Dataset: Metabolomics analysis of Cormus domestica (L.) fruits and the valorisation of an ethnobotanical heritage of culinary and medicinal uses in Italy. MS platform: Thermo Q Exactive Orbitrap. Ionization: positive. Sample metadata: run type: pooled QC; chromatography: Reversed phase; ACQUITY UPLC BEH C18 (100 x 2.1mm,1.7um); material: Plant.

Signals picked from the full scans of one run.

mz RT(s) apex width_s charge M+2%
255.231 2 2.7e6 25 - -
283.263 2 2.1e6 25 - -
391.284 2 1.3e6 25 - -
118.086 3 6.9e6 23 - -
102.970 4 3.9e6 7 - -
167.971 4 1.2e6 23 - -
172.992 5 2.4e6 23 - -
136.021 7 1.9e6 25 - -
148.975 10 1.3e6 2 - -
102.970 10 4.0e6 4 - -
121.966 10 1.9e6 23 - -
254.247 10 1.5e6 15 - -
127.039 10 1.4e6 24 - -
280.263 10 1.1e6 15 - -
148.976 12 1.2e6 2 - -
102.970 12 4.0e6 4 - -
131.162 14 1.1e6 25 - -
101.060 14 1.0e6 25 - -
148.976 15 1.3e6 3 - -
122.096 18 2.1e6 25 - -
123.055 18 1.3e6 25 - -
129.052 18 4.1e6 24 - -
148.976 18 1.3e6 5 - -
102.970 19 4.2e6 4 - -
99.080 21 1.0e6 24 - -
161.969 22 1.4e6 23 - -
141.958 23 6.7e6 23 1 -
132.958 23 6.0e6 23 - -
150.969 23 5.4e6 23 - -
159.969 23 3.4e6 23 - -
164.984 23 2.6e6 3 - -
113.963 23 2.2e6 23 - -
173.984 23 1.8e6 23 - -
136.953 23 1.4e6 23 - -
118.942 23 1.4e6 23 - -
118.979 23 1.2e6 23 - -
122.974 23 1.2e6 23 - -
149.002 23 5.5e6 3 - -
125.039 23 3.8e6 3 - -
111.023 23 3.8e6 2 - -
121.007 23 2.5e6 3 - -
139.018 23 2.1e6 2 - -
158.963 24 2.9e6 22 - -
174.975 24 1.2e6 3 - -
152.048 24 1.2e6 2 - -
162.030 24 1.1e6 2 - -
109.034 24 2.5e6 2 - -
162.007 24 1.3e6 2 - -
167.963 24 1.3e6 25 - -
188.040 24 1.2e6 2 - -
146.030 24 9.6e6 2 1 17
198.940 24 9.0e6 2 1 13
156.014 24 8.6e6 2 1 -
111.009 24 8.1e6 2 - -
160.045 24 6.3e6 2 1 16
151.035 24 5.2e6 2 1 -
88.952 24 5.0e6 2 - -
152.009 24 4.9e6 2 1 -
176.970 24 4.8e6 2 - -
177.007 24 4.1e6 2 - -
100.024 24 4.1e6 2 - -
149.953 24 3.5e6 3 - -
140.952 24 3.3e6 3 - -
328.897 24 3.0e6 2 - -
70.979 24 2.9e6 2 - -
182.902 24 2.7e6 2 - -
239.966 24 2.6e6 2 - -
174.024 24 2.5e6 2 - -
152.968 24 2.4e6 2 - -
191.022 24 2.3e6 2 - -
82.014 24 2.1e6 2 - -
258.928 24 1.9e6 2 - -
458.855 24 1.9e6 2 - -
151.949 24 1.9e6 3 - -
142.949 24 1.9e6 3 - -
159.050 24 1.8e6 2 - -
254.932 24 1.6e6 2 - -
348.941 24 1.6e6 2 - -
175.045 24 1.6e6 2 - -
398.905 24 1.5e6 2 - -
153.948 24 1.5e6 3 - -
160.993 24 1.5e6 2 - -
160.960 24 1.5e6 25 - -
300.974 24 1.4e6 2 - -
132.050 24 1.3e6 2 - -
362.886 24 1.3e6 2 - -
243.000 24 1.3e6 2 - -
79.018 24 1.2e6 2 - -
341.200 24 1.2e6 2 - -
366.231 24 1.1e6 2 - -
110.960 24 1.1e6 2 - -
426.900 24 1.1e6 2 - -
190.002 24 1.1e6 2 - -
118.035 24 1.1e6 2 - -
350.253 24 1.0e6 2 - -
161.029 25 8.3e6 3 - -
106.963 25 8.2e6 2 - -
165.061 25 8.0e6 2 1 16
218.948 25 7.9e6 2 - -
171.991 25 7.0e6 2 - -
138.991 25 7.0e6 2 - -
246.944 25 6.6e6 2 - -
217.951 25 6.2e6 2 1 -
166.025 25 4.8e6 2 - -
114.040 25 4.6e6 2 - -
241.999 25 4.3e6 2 - -
262.992 25 3.8e6 2 - -
215.989 25 3.8e6 2 - -
250.938 25 3.8e6 2 - -
182.962 25 3.8e6 2 - -
231.966 25 3.7e6 2 1 -
138.989 25 3.7e6 2 - -
124.974 25 3.7e6 2 - -
346.908 25 3.6e6 2 - -
144.981 25 3.3e6 2 - -
330.931 25 3.3e6 2 1 30
442.878 25 2.9e6 2 1 32
286.958 25 2.8e6 2 - -
195.017 25 2.5e6 2 - -
251.160 25 2.5e6 2 - -
73.013 25 2.4e6 2 - -
89.107 25 2.4e6 2 - -
256.015 25 2.2e6 2 - -
93.021 25 2.2e6 2 - -
92.025 25 2.1e6 2 - -
167.013 25 2.0e6 3 - -
256.894 25 1.9e6 2 - -
264.954 25 1.9e6 2 - -
272.943 25 1.9e6 2 - -
360.924 25 1.7e6 2 - -
362.957 25 1.7e6 2 - -
129.979 25 1.7e6 2 - -
344.946 25 1.7e6 2 - -
194.981 25 1.6e6 2 - -
72.081 25 1.5e6 2 - -
274.940 25 1.4e6 2 - -
344.875 25 1.4e6 2 - -
174.061 25 1.3e6 2 - -
240.917 25 1.3e6 2 - -
222.978 25 1.3e6 2 - -
220.943 25 1.3e6 2 - -
400.938 25 1.2e6 2 - -
255.944 25 1.2e6 1 - -
257.977 25 1.2e6 2 - -
223.989 25 1.1e6 2 - -
288.956 25 1.1e6 2 - -
243.997 25 1.1e6 2 - -
312.920 25 1.4e6 2 - -
144.948 25 1.3e6 23 - -
132.014 25 1.2e6 2 - -
242.914 25 1.1e6 2 - -
302.936 25 1.1e6 2 - -
156.042 25 5.8e6 1 - -
130.086 25 2.2e6 1 - -
156.077 25 1.5e6 1 - -
145.026 25 1.3e6 2 - -
234.181 25 1.2e6 2 - -
199.107 25 1.1e6 1 - -
168.921 26 2.2e6 1 - -
429.240 26 1.3e6 3 - -
228.909 26 1.3e6 1 - -
252.882 26 8.0e6 1 - -
404.827 26 7.7e6 1 - -
488.789 26 7.3e6 1 1 46
420.805 26 4.4e6 1 - -
504.766 26 3.7e6 1 - -
406.825 26 3.4e6 1 - -
572.750 26 3.2e6 1 - -
588.727 26 1.9e6 1 - -
656.712 26 1.8e6 1 - -
574.748 26 1.7e6 1 - -
506.764 26 1.4e6 1 - -
254.880 26 1.1e6 1 - -
740.673 26 1.0e6 1 - -
106.950 26 1.8e6 2 - -
280.818 26 1.1e6 2 - -
526.757 26 9.9e6 2 1 43
626.692 26 9.7e6 1 - -
358.834 26 9.5e6 2 - -
294.843 26 8.6e6 2 - -
190.912 26 7.9e6 2 - -
628.690 26 6.3e6 1 - -
276.871 26 5.7e6 2 - -
546.727 26 5.1e6 2 - -
462.765 26 4.3e6 1 - -
710.653 26 4.2e6 1 1 70
251.030 26 3.8e6 1 - -
444.794 26 3.8e6 2 - -
610.718 26 3.5e6 2 - -
213.074 26 3.3e6 2 - -
218.042 26 3.0e6 2 - -
360.832 26 2.6e6 2 - -
112.895 26 2.5e6 2 - -
210.882 26 2.4e6 2 - -
794.614 26 2.3e6 1 - -
880.574 26 2.1e6 1 - -
694.679 26 2.1e6 1 - -
265.111 26 2.0e6 2 - -
612.716 26 1.9e6 1 - -
126.921 26 1.9e6 2 - -
